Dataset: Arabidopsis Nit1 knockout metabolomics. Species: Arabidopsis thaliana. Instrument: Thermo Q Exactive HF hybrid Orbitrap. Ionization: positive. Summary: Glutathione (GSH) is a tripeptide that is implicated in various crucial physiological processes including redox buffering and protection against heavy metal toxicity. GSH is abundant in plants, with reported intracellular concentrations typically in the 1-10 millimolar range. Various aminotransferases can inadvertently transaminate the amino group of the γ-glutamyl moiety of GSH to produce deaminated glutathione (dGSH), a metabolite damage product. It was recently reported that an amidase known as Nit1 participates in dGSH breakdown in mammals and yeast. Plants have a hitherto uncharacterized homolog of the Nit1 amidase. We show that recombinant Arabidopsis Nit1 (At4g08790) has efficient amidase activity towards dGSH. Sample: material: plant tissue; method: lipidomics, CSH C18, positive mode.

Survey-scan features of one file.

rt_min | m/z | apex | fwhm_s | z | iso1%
4.77 | 826.5956 | 5.6e5 | 4 | - | -
4.77 | 786.5577 | 2.1e6 | 3 | - | -
4.77 | 705.5259 | 6.0e5 | 3 | - | -
4.77 | 281.1653 | 6.0e5 | 11 | - | -
4.77 | 882.6152 | 5.2e5 | 3 | - | -
4.78 | 214.0777 | 1.2e6 | 15 | - | -
4.78 | 159.0305 | 9.0e5 | 11 | - | -
4.79 | 214.1015 | 1.0e6 | 3 | - | -
4.79 | 236.0742 | 8.6e5 | 13 | - | -
4.79 | 219.0478 | 7.0e5 | 12 | - | -
4.79 | 923.5159 | 2.4e6 | 3 | 1 | 80
4.79 | 641.5146 | 1.5e6 | 3 | 1 | 54
4.79 | 799.5340 | 1.2e6 | 5 | 1 | 57
4.79 | 963.6200 | 6.9e5 | 3 | 1 | 58
4.79 | 848.6255 | 5.9e5 | 3 | - | -
4.79 | 839.5616 | 5.0e5 | 2 | - | -
4.80 | 903.5645 | 3.9e6 | 3 | 1 | 55
4.80 | 324.2173 | 3.7e6 | 10 | 1 | 21
4.80 | 909.5387 | 3.0e6 | 2 | 1 | 72
4.80 | 760.5944 | 2.8e6 | 3 | 1 | 48
4.80 | 673.4815 | 2.5e6 | 3 | 1 | 47
4.80 | 887.5694 | 1.9e6 | 2 | 1 | 65
4.80 | 712.4928 | 1.4e6 | 15 | 1 | 38
4.80 | 366.2643 | 1.3e6 | 11 | 1 | 23
4.80 | 436.3425 | 1.0e6 | 10 | 1 | 37
4.80 | 696.4674 | 9.7e5 | 4 | 1 | 52
4.80 | 187.0618 | 7.9e5 | 11 | - | -
4.80 | 937.5871 | 7.8e5 | 3 | 1 | 52
4.80 | 824.5807 | 6.7e5 | 5 | - | -
4.80 | 209.0811 | 5.7e5 | 4 | - | -
4.80 | 242.1210 | 5.6e5 | 12 | - | -
4.80 | 191.0705 | 5.2e5 | 5 | - | -
4.82 | 787.5335 | 5.0e6 | 3 | 1 | 45
4.82 | 773.5183 | 1.7e6 | 3 | 1 | 58
4.82 | 395.3676 | 1.2e6 | 4 | 1 | 33
4.82 | 603.5010 | 8.1e5 | 3 | - | -
4.82 | 892.6081 | 5.0e5 | 3 | 1 | 84
4.82 | 905.5074 | 4.4e6 | 3 | 1 | 66
4.82 | 695.4637 | 2.2e6 | 3 | - | -
4.82 | 722.5555 | 2.1e6 | 2 | 1 | 49
4.82 | 810.6087 | 5.7e5 | 3 | 1 | 42
4.83 | 864.5885 | 2.8e6 | 3 | 1 | 48
4.83 | 883.5379 | 2.2e6 | 3 | 1 | 59
4.83 | 301.1410 | 1.1e6 | 8 | 1 | 21
4.83 | 724.4899 | 6.0e5 | 3 | 1 | 44
4.83 | 920.5623 | 5.8e5 | 9 | 1 | 88
4.83 | 761.5173 | 5.5e5 | 3 | - | -
4.83 | 538.5199 | 5.4e5 | 3 | 1 | 36
4.84 | 205.0862 | 5.4e6 | 19 | 1 | 14
4.84 | 236.1679 | 1.6e6 | 11 | - | -
4.84 | 749.5180 | 1.2e6 | 4 | 1 | 52
4.84 | 816.6510 | 8.8e5 | 9 | - | -
4.84 | 183.1353 | 7.8e5 | 6 | - | -
4.84 | 478.3897 | 6.6e5 | 11 | 1 | 43
4.84 | 300.1448 | 9.1e5 | 13 | - | -
4.84 | 810.5638 | 5.6e5 | 4 | 1 | 50
4.85 | 745.5005 | 4.4e6 | 3 | 1 | 40
4.85 | 747.6084 | 2.1e6 | 7 | - | -
4.85 | 429.3732 | 7.4e5 | 11 | - | -
4.85 | 405.7857 | 5.3e5 | 4 | 2 | 40
4.86 | 908.6319 | 2.0e6 | 4 | 1 | 51
4.86 | 792.5562 | 1.6e6 | 4 | 1 | 47
4.86 | 913.5877 | 1.5e6 | 4 | 1 | 64
4.86 | 214.1017 | 1.0e6 | 4 | - | -
4.86 | 216.0948 | 8.3e5 | 11 | - | -
4.86 | 192.6391 | 7.3e5 | 4 | - | -
4.87 | 766.5384 | 4.4e6 | 3 | 1 | 49
4.87 | 613.2665 | 2.6e6 | 3 | 1 | 42
4.87 | 891.5639 | 2.4e6 | 6 | 1 | 65
4.87 | 717.5272 | 1.4e6 | 10 | - | -
4.87 | 695.6138 | 6.1e5 | 5 | 1 | 41
4.88 | 946.6475 | 5.3e6 | 3 | 1 | 52
4.88 | 425.8019 | 2.1e6 | 4 | 2 | 69
4.88 | 416.3650 | 8.2e5 | 3 | 1 | 33
4.88 | 156.1133 | 8.2e5 | 11 | - | -
4.88 | 368.2352 | 7.4e5 | 3 | - | -
4.88 | 869.5432 | 7.3e5 | 3 | 1 | 72
4.88 | 424.2976 | 6.2e5 | 3 | 1 | 33
4.89 | 951.5993 | 4.4e6 | 3 | 1 | 55
4.89 | 604.4955 | 1.2e6 | 3 | 1 | 25
4.89 | 214.1021 | 8.7e5 | 4 | - | -
4.89 | 200.0740 | 6.3e5 | 11 | - | -
4.89 | 554.5150 | 5.1e6 | 3 | 1 | 36
4.89 | 350.2546 | 5.5e5 | 13 | - | -
4.90 | 880.5923 | 5.4e6 | 3 | 1 | 44
4.90 | 863.5655 | 2.5e6 | 3 | 1 | 54
4.90 | 885.5484 | 1.2e6 | 3 | 1 | 43
4.90 | 765.6189 | 9.3e5 | 4 | 1 | 62
4.90 | 791.5291 | 6.1e5 | 2 | - | -
4.90 | 800.6551 | 5.9e5 | 6 | 1 | 48
4.90 | 187.0577 | 5.2e5 | 11 | - | -
4.91 | 786.5736 | 2.7e6 | 3 | 1 | 49
4.91 | 792.5661 | 6.6e5 | 2 | - | -
4.92 | 771.5153 | 4.4e6 | 2 | 1 | 42
4.92 | 808.5940 | 3.6e6 | 2 | 1 | 53
4.92 | 794.5916 | 3.0e6 | 2 | 1 | 44
4.92 | 808.5494 | 2.3e6 | 4 | 1 | 56
4.92 | 728.5245 | 1.4e6 | 4 | 1 | 56
4.92 | 748.6119 | 1.2e6 | 7 | 1 | 45
4.92 | 784.5491 | 1.1e6 | 3 | 1 | 59
4.92 | 972.6639 | 8.2e5 | 3 | 1 | 45
4.92 | 160.0759 | 8.0e5 | 3 | - | -
4.92 | 775.5343 | 7.9e5 | 3 | 1 | 54
4.92 | 813.5502 | 7.4e5 | 2 | 1 | 54
4.92 | 817.6542 | 7.0e5 | 9 | - | -
4.92 | 836.6314 | 6.3e5 | 2 | - | -
4.93 | 404.7784 | 2.6e6 | 5 | 2 | 57
4.93 | 903.5638 | 1.9e6 | 2 | 1 | 54
4.93 | 572.5258 | 9.0e5 | 2 | 1 | 38
4.93 | 159.0112 | 5.8e5 | 17 | - | -
4.94 | 466.5350 | 1.5e6 | 2 | 1 | 31
4.94 | 214.0803 | 1.1e6 | 4 | - | -
4.94 | 563.5034 | 1.9e6 | 3 | 1 | 35
4.94 | 740.5217 | 6.2e5 | 3 | - | -
4.95 | 752.5464 | 1.7e6 | 3 | - | -
4.95 | 770.0619 | 1.4e6 | 2 | - | -
4.96 | 764.3481 | 1.9e6 | 3 | - | -
4.96 | 184.0736 | 4.0e6 | 5 | - | -
4.96 | 758.9625 | 2.2e6 | 2 | 1 | 60
4.96 | 124.9999 | 1.1e6 | 5 | - | -
4.97 | 190.1404 | 3.0e6 | 4 | - | -
4.97 | 758.2002 | 2.8e6 | 2 | 2 | 111
4.97 | 311.2583 | 2.6e6 | 4 | - | -
4.97 | 190.1459 | 1.9e6 | 3 | - | -
5.00 | 233.6576 | 1.5e6 | 4 | - | -
5.00 | 233.9086 | 8.2e5 | 4 | - | -
5.01 | 593.5146 | 3.6e6 | 3 | - | -
5.01 | 309.2427 | 3.0e6 | 2 | - | -
5.01 | 263.2372 | 1.4e6 | 3 | - | -
5.02 | 782.5672 | 1.7e6 | 2 | 1 | 59
5.02 | 900.6333 | 1.4e6 | 3 | - | -
5.02 | 383.3676 | 1.0e6 | 4 | - | -
5.02 | 304.2144 | 1.0e6 | 3 | - | -
5.02 | 196.3936 | 5.4e6 | 4 | - | -
5.02 | 718.5836 | 4.8e6 | 2 | 1 | 42
5.02 | 339.2899 | 3.6e6 | 3 | 1 | 25
5.02 | 923.5183 | 2.9e6 | 3 | 1 | 80
5.02 | 192.6411 | 2.4e6 | 5 | - | -
5.02 | 939.5173 | 1.7e6 | 3 | 1 | 69
5.02 | 192.6467 | 1.6e6 | 4 | - | -
5.02 | 774.5901 | 1.3e6 | 3 | - | -
5.02 | 192.8921 | 1.2e6 | 3 | - | -
5.02 | 937.5692 | 1.1e6 | 2 | - | -
5.02 | 747.6082 | 1.1e6 | 2 | - | -
5.02 | 800.6548 | 8.6e5 | 2 | 1 | 49
5.02 | 791.5069 | 8.3e5 | 3 | - | -
5.02 | 192.8972 | 7.9e5 | 3 | - | -
5.02 | 765.6191 | 6.8e5 | 2 | - | -
5.03 | 536.1658 | 5.0e6 | 3 | 1 | 50
5.03 | 196.3994 | 3.4e6 | 4 | - | -
5.03 | 753.5506 | 1.3e6 | 3 | - | -
5.03 | 404.7782 | 1.2e6 | 3 | 2 | 65
5.03 | 608.5261 | 9.6e5 | 3 | - | -
5.04 | 692.5146 | 1.1e6 | 6 | - | -
5.04 | 784.1893 | 8.2e5 | 3 | - | -
5.05 | 807.5715 | 5.1e6 | 5 | - | -
5.05 | 335.2583 | 4.7e6 | 4 | 1 | 22
5.05 | 601.5183 | 8.7e5 | 4 | - | -
5.05 | 196.6499 | 8.7e5 | 4 | - | -
5.05 | 261.2214 | 8.1e5 | 3 | - | -
5.05 | 539.1636 | 6.1e5 | 2 | - | -
5.06 | 754.5379 | 2.1e6 | 4 | - | -
5.06 | 720.5552 | 1.3e6 | 3 | 1 | 51
5.06 | 825.7482 | 8.7e5 | 2 | - | -
5.06 | 171.1494 | 6.1e5 | 2 | - | -
5.07 | 444.4206 | 7.4e5 | 2 | - | -
5.08 | 824.6263 | 4.8e6 | 2 | 1 | 55
5.08 | 909.5389 | 3.9e6 | 3 | 1 | 67
5.08 | 599.5041 | 3.9e6 | 3 | 1 | 38
5.08 | 603.5351 | 3.0e6 | 2 | 1 | 29
5.08 | 903.5641 | 2.8e6 | 2 | 1 | 77
5.08 | 792.5761 | 2.8e6 | 2 | 1 | 43
5.08 | 714.5077 | 2.3e6 | 6 | 1 | 53
5.08 | 199.1448 | 1.8e6 | 3 | - | -
5.08 | 965.6190 | 1.6e6 | 2 | 1 | 59
5.08 | 905.5068 | 1.5e6 | 2 | 1 | 80
5.08 | 615.2456 | 1.5e6 | 2 | 1 | 50
5.08 | 688.4921 | 1.3e6 | 6 | 1 | 42
5.08 | 823.6054 | 1.2e6 | 3 | - | -
5.08 | 436.3426 | 1.2e6 | 2 | 1 | 16
5.08 | 817.5229 | 1.2e6 | 4 | 1 | 48
5.08 | 199.1507 | 1.1e6 | 3 | - | -
5.08 | 800.6074 | 1.1e6 | 3 | - | -
5.08 | 760.2016 | 1.1e6 | 3 | 1 | 69
5.08 | 712.4917 | 1.1e6 | 4 | 1 | 59
5.08 | 199.3956 | 9.7e5 | 3 | - | -
5.08 | 779.5688 | 9.2e5 | 3 | - | -
5.08 | 392.7784 | 8.3e5 | 5 | - | -
5.08 | 840.6130 | 8.3e5 | 4 | - | -
5.08 | 838.6421 | 8.1e5 | 1 | - | -
5.08 | 395.3676 | 6.8e5 | 2 | - | -
5.08 | 200.3839 | 6.3e5 | 2 | - | -
5.08 | 657.2934 | 6.2e5 | 2 | - | -
5.08 | 199.4014 | 6.1e5 | 4 | - | -
5.08 | 919.5578 | 6.1e5 | 2 | - | -
5.08 | 597.2352 | 6.0e5 | 1 | - | -
5.08 | 673.4815 | 5.7e5 | 2 | - | -
5.08 | 901.5482 | 5.2e5 | 1 | - | -
5.09 | 324.2172 | 4.0e6 | 4 | 1 | 23
5.09 | 236.1679 | 1.4e6 | 6 | - | -
